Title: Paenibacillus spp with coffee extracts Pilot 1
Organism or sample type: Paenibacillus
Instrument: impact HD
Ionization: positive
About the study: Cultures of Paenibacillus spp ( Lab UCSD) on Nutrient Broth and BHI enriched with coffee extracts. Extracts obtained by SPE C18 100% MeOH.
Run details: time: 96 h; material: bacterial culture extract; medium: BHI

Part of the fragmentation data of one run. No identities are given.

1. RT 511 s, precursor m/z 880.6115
MZ 802.8942 abundance 11, MZ 803.2236 abundance 16, MZ 803.5508 abundance 7, MZ 803.8893 abundance 5
MZ 821.5620 abundance 7, MZ 821.8972 abundance 7, MZ 822.2344 abundance 49, MZ 822.5690 abundance 59
MZ 822.9051 abundance 41, MZ 823.2388 abundance 18, MZ 823.5733 abundance 10, MZ 860.9326 abundance 36
MZ 861.2655 abundance 41, MZ 861.6014 abundance 29, MZ 861.9336 abundance 11, MZ 862.2648 abundance 8
MZ 878.5863 abundance 5, MZ 880.6127 abundance 100

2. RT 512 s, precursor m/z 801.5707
MZ 186.0978 abundance 69, MZ 389.2412 abundance 58, MZ 438.2787 abundance 79, MZ 447.2893 abundance 52
MZ 467.3073 abundance 82, MZ 496.3258 abundance 56, MZ 525.3441 abundance 62, MZ 554.3666 abundance 66
MZ 554.8682 abundance 59, MZ 757.5121 abundance 82, MZ 757.7639 abundance 68, MZ 758.0167 abundance 94
MZ 783.5280 abundance 58, MZ 798.0359 abundance 56, MZ 798.2234 abundance 53, MZ 798.2902 abundance 66
MZ 798.5473 abundance 100, MZ 798.7854 abundance 58

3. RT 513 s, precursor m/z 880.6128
MZ 217.0834 abundance 4, MZ 802.8851 abundance 7, MZ 803.2245 abundance 14, MZ 803.5567 abundance 12
MZ 803.8909 abundance 4, MZ 821.5669 abundance 6, MZ 821.9020 abundance 10, MZ 822.2356 abundance 42
MZ 822.5721 abundance 56, MZ 822.9059 abundance 38, MZ 823.2398 abundance 19, MZ 823.5744 abundance 9
MZ 860.9304 abundance 28, MZ 861.2665 abundance 34, MZ 861.6040 abundance 26, MZ 861.9337 abundance 14
MZ 862.2768 abundance 5, MZ 880.6140 abundance 100

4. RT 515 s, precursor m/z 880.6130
MZ 802.8848 abundance 10, MZ 803.2201 abundance 16, MZ 803.5604 abundance 6, MZ 821.5657 abundance 7
MZ 821.8989 abundance 10, MZ 822.2374 abundance 48, MZ 822.5715 abundance 67, MZ 822.9044 abundance 34
MZ 823.2439 abundance 26, MZ 823.5781 abundance 11, MZ 841.8228 abundance 5, MZ 856.5921 abundance 5
MZ 860.9333 abundance 34, MZ 861.2637 abundance 37, MZ 861.5980 abundance 30, MZ 861.9387 abundance 11
MZ 862.2738 abundance 5, MZ 880.6127 abundance 100

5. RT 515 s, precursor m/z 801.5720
MZ 438.2815 abundance 75, MZ 467.3033 abundance 72, MZ 505.3323 abundance 49, MZ 525.3466 abundance 54
MZ 554.3662 abundance 55, MZ 757.7609 abundance 66, MZ 758.0130 abundance 77, MZ 758.2628 abundance 54
MZ 758.5262 abundance 50, MZ 783.0309 abundance 63, MZ 783.5336 abundance 81, MZ 783.7808 abundance 81
MZ 795.5541 abundance 52, MZ 797.7868 abundance 77, MZ 798.0480 abundance 95, MZ 798.2897 abundance 98
MZ 798.5441 abundance 100, MZ 799.5280 abundance 53

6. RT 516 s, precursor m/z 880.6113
MZ 217.0818 abundance 4, MZ 802.8888 abundance 10, MZ 803.2271 abundance 12, MZ 803.5555 abundance 7
MZ 803.8928 abundance 5, MZ 821.5631 abundance 7, MZ 821.8999 abundance 8, MZ 822.2372 abundance 56
MZ 822.5712 abundance 71, MZ 822.9052 abundance 44, MZ 823.2432 abundance 25, MZ 823.5737 abundance 7
MZ 860.9316 abundance 26, MZ 861.2664 abundance 33, MZ 861.6031 abundance 23, MZ 861.9378 abundance 9
MZ 862.2651 abundance 6, MZ 880.6136 abundance 100

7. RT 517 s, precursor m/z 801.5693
MZ 186.0993 abundance 53, MZ 409.2572 abundance 57, MZ 438.2803 abundance 49, MZ 438.7857 abundance 46
MZ 467.3032 abundance 50, MZ 496.3207 abundance 54, MZ 757.7648 abundance 75, MZ 758.0098 abundance 100
MZ 758.2707 abundance 46, MZ 783.0322 abundance 56, MZ 783.2894 abundance 48, MZ 783.5330 abundance 64
MZ 797.7922 abundance 59, MZ 798.2224 abundance 66, MZ 798.3047 abundance 70, MZ 798.5478 abundance 79
MZ 799.2766 abundance 46, MZ 799.5196 abundance 51

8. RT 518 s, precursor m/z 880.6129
MZ 217.0460 abundance 4, MZ 802.8912 abundance 8, MZ 803.2226 abundance 10, MZ 803.5563 abundance 7
MZ 821.5652 abundance 7, MZ 821.9002 abundance 9, MZ 822.2355 abundance 43, MZ 822.5724 abundance 62
MZ 822.9036 abundance 41, MZ 823.2408 abundance 23, MZ 823.5707 abundance 9, MZ 860.9310 abundance 20
MZ 861.2643 abundance 29, MZ 861.6001 abundance 16, MZ 861.9344 abundance 9, MZ 862.2747 abundance 4
MZ 878.3535 abundance 5, MZ 880.6130 abundance 100

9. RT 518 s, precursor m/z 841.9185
MZ 794.0306 abundance 6, MZ 794.2900 abundance 7, MZ 794.7844 abundance 9, MZ 802.8910 abundance 7
MZ 803.2228 abundance 11, MZ 803.5571 abundance 5, MZ 821.5692 abundance 8, MZ 821.8950 abundance 9
MZ 822.2357 abundance 53, MZ 822.5741 abundance 56, MZ 822.9051 abundance 35, MZ 823.2393 abundance 17
MZ 823.5796 abundance 8, MZ 838.0671 abundance 9, MZ 838.2482 abundance 10, MZ 838.3287 abundance 5
MZ 838.5740 abundance 14, MZ 841.9179 abundance 100

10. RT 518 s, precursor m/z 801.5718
MZ 117.0546 abundance 46, MZ 409.2580 abundance 68, MZ 467.3025 abundance 61, MZ 496.3316 abundance 54
MZ 757.5236 abundance 46, MZ 757.7698 abundance 63, MZ 758.0129 abundance 97, MZ 783.2784 abundance 100
MZ 783.5295 abundance 47, MZ 783.7761 abundance 63, MZ 797.7956 abundance 45, MZ 797.8828 abundance 57
MZ 798.0353 abundance 62, MZ 798.2949 abundance 69, MZ 798.5417 abundance 57, MZ 798.7870 abundance 53
MZ 799.0195 abundance 44, MZ 799.5144 abundance 61

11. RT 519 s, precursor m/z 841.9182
MZ 794.5363 abundance 6, MZ 794.7845 abundance 7, MZ 798.0420 abundance 7, MZ 803.2221 abundance 14
MZ 821.9014 abundance 6, MZ 822.2361 abundance 44, MZ 822.5699 abundance 66, MZ 822.9055 abundance 36
MZ 823.2404 abundance 14, MZ 823.5714 abundance 10, MZ 837.9152 abundance 6, MZ 838.0693 abundance 9
MZ 838.5769 abundance 16, MZ 838.8127 abundance 8, MZ 839.0593 abundance 8, MZ 839.3081 abundance 7
MZ 839.5539 abundance 6, MZ 841.9186 abundance 100

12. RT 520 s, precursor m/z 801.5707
MZ 409.2571 abundance 57, MZ 467.3082 abundance 46, MZ 496.3257 abundance 49, MZ 525.3462 abundance 52
MZ 757.5109 abundance 46, MZ 757.7620 abundance 81, MZ 758.0151 abundance 59, MZ 758.5145 abundance 58
MZ 761.5116 abundance 54, MZ 783.0255 abundance 51, MZ 783.2800 abundance 100, MZ 783.5313 abundance 96
MZ 784.0298 abundance 48, MZ 797.7883 abundance 72, MZ 798.0431 abundance 60, MZ 798.2221 abundance 51
MZ 798.2872 abundance 64, MZ 798.5430 abundance 76
